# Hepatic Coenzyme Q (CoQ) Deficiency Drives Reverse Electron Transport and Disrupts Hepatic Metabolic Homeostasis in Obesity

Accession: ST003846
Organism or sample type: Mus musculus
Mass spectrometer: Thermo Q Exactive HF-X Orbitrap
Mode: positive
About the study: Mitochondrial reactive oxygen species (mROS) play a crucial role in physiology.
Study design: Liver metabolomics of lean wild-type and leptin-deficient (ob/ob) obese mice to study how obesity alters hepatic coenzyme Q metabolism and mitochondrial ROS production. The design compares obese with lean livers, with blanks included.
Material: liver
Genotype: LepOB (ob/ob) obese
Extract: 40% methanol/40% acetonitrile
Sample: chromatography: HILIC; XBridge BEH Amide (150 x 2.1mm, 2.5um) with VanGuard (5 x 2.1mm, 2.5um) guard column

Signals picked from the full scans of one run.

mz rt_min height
224.077 2.68 3.4e4
134.887 2.68 3.4e4
316.212 2.68 3.3e4
233.872 2.68 2.5e4
206.066 2.68 2.3e4
214.943 2.68 2.1e4
577.281 2.68 2.0e4
198.011 2.70 4.8e4
132.890 2.70 4.8e4
377.145 2.70 4.5e4
718.023 2.70 2.1e4
177.910 2.70 1.9e4
273.947 2.70 1.8e4
175.955 2.70 1.8e4
200.008 2.70 1.8e4
216.940 2.70 1.6e4
135.965 2.70 1.5e4
283.816 2.70 1.5e4
106.087 2.70 1.4e4
183.996 2.70 1.4e4
117.955 2.72 1.1e5
168.961 2.72 1.1e5
174.995 2.72 1.0e5
132.984 2.72 8.2e4
170.958 2.72 7.8e4
713.067 2.72 5.0e4
711.070 2.72 4.1e4
715.064 2.72 4.1e4
133.968 2.72 3.5e4
176.992 2.72 3.3e4
186.971 2.72 3.2e4
134.981 2.72 2.3e4
717.061 2.72 2.1e4
337.142 2.72 2.1e4
188.968 2.72 2.0e4
338.050 2.72 1.9e4
709.073 2.72 1.9e4
150.995 2.72 1.7e4
130.087 2.72 1.7e4
314.923 2.72 1.4e4
181.999 2.72 1.3e4
191.927 2.75 2.5e4
189.040 2.75 2.4e4
266.884 2.75 2.3e4
268.881 2.75 2.1e4
343.006 2.75 1.5e4
345.003 2.75 1.4e4
432.130 2.75 1.4e4
190.848 2.77 1.1e5
192.845 2.77 1.0e5
231.875 2.77 3.0e4
194.843 2.77 3.0e4
285.813 2.77 1.8e4
174.945 2.77 1.7e4
420.660 2.77 1.4e4
142.086 2.79 1.1e5
252.801 2.79 4.4e4
179.064 2.79 2.3e4
166.086 2.79 1.5e4
96.922 2.79 1.5e4
247.043 2.82 1.6e5
176.023 2.82 5.0e4
238.937 2.82 4.8e4
155.950 2.82 2.0e4
200.140 2.82 2.0e4
231.084 2.82 1.7e4
247.173 2.84 6.4e4
196.927 2.84 4.6e4
262.898 2.84 2.3e4
154.134 2.84 1.9e4
278.930 2.84 1.8e4
229.032 2.84 1.7e4
170.970 2.87 6.2e4
444.080 2.89 1.0e5
446.077 2.89 3.2e4
520.066 2.89 2.9e4
240.102 2.91 1.5e5
129.103 2.91 6.7e4
265.116 2.91 2.6e4
359.125 2.91 1.6e4
221.163 2.91 1.4e4
257.019 2.93 1.3e5
279.001 2.93 7.5e4
219.109 2.93 6.2e4
236.991 2.93 5.2e4
224.997 2.93 5.1e4
142.983 2.93 4.0e4
302.963 2.93 3.7e4
253.176 2.93 3.7e4
275.030 2.93 3.2e4
361.004 2.93 2.9e4
308.980 2.93 2.5e4
116.107 2.93 1.6e4
298.046 2.93 1.5e4
260.081 2.93 1.4e4
165.001 2.93 1.3e4
146.027 2.95 4.8e4
342.955 2.95 2.7e4
253.239 2.95 1.6e4
328.233 2.95 1.4e4
179.126 2.95 1.4e4
112.051 2.98 2.6e4
182.025 2.98 2.1e4
268.152 2.98 1.8e4
198.951 2.98 1.6e4
217.047 2.98 1.5e4
288.916 3.00 7.3e4
286.918 3.00 6.8e4
204.016 3.00 1.5e4
267.968 3.03 1.1e5
181.982 3.03 5.0e4
263.135 3.03 3.8e4
290.914 3.03 3.3e4
156.979 3.03 2.8e4
261.905 3.03 2.6e4
232.116 3.03 1.7e4
140.033 3.03 1.7e4
217.164 3.03 1.4e4
162.969 3.03 1.4e4
126.128 3.03 1.3e4
210.134 3.05 5.0e4
247.004 3.05 4.3e4
259.907 3.05 2.6e4
281.952 3.05 2.2e4
130.933 3.05 1.7e4
416.111 3.05 1.7e4
299.970 3.05 1.5e4
99.979 3.07 2.4e4
460.963 3.07 2.4e4
200.005 3.07 2.2e4
263.977 3.07 1.7e4
204.940 3.09 1.4e5
268.893 3.09 6.4e4
96.958 3.09 5.4e4
181.974 3.09 2.2e4
172.944 3.09 2.0e4
340.882 3.09 1.5e4
122.981 3.09 1.4e4
269.966 3.12 9.4e4
276.940 3.12 8.6e4
116.986 3.12 7.8e4
274.910 3.12 3.4e4
144.950 3.12 3.1e4
143.036 3.12 1.5e4
138.111 3.12 1.4e4
234.918 3.14 1.2e5
296.957 3.14 6.8e4
320.918 3.14 4.1e4
214.954 3.14 3.0e4
102.128 3.14 2.9e4
278.908 3.14 2.8e4
102.103 3.14 2.4e4
227.035 3.14 2.3e4
384.977 3.14 2.2e4
302.196 3.14 2.1e4
392.907 3.14 2.0e4
339.971 3.14 1.8e4
164.991 3.14 1.8e4
278.938 3.14 1.6e4
199.993 3.14 1.4e4
286.943 3.17 7.7e4
271.964 3.17 2.2e4
302.869 3.17 1.8e4
236.897 3.17 1.5e4
426.883 3.17 1.5e4
120.967 3.17 1.4e4
136.950 3.17 1.3e4
274.942 3.19 9.1e4
162.929 3.19 7.4e4
378.960 3.19 4.7e4
137.984 3.19 2.0e4
374.858 3.19 1.9e4
279.942 3.19 1.5e4
416.868 3.19 1.4e4
277.105 3.21 1.6e5
338.968 3.21 1.6e5
268.998 3.21 1.4e5
133.960 3.21 9.1e4
420.971 3.21 7.5e4
310.904 3.21 5.0e4
426.988 3.21 4.7e4
326.935 3.21 3.7e4
162.993 3.21 3.4e4
145.015 3.21 3.2e4
171.993 3.21 3.0e4
502.974 3.21 2.9e4
183.025 3.21 2.8e4
334.865 3.21 2.6e4
386.890 3.21 2.5e4
213.970 3.21 2.5e4
214.895 3.21 2.3e4
266.975 3.21 2.3e4
254.938 3.21 1.7e4
292.960 3.21 1.6e4
298.936 3.21 1.6e4
242.881 3.21 1.5e4
173.991 3.21 1.4e4
138.968 3.24 1.8e5
302.974 3.24 1.3e5
244.932 3.24 1.0e5
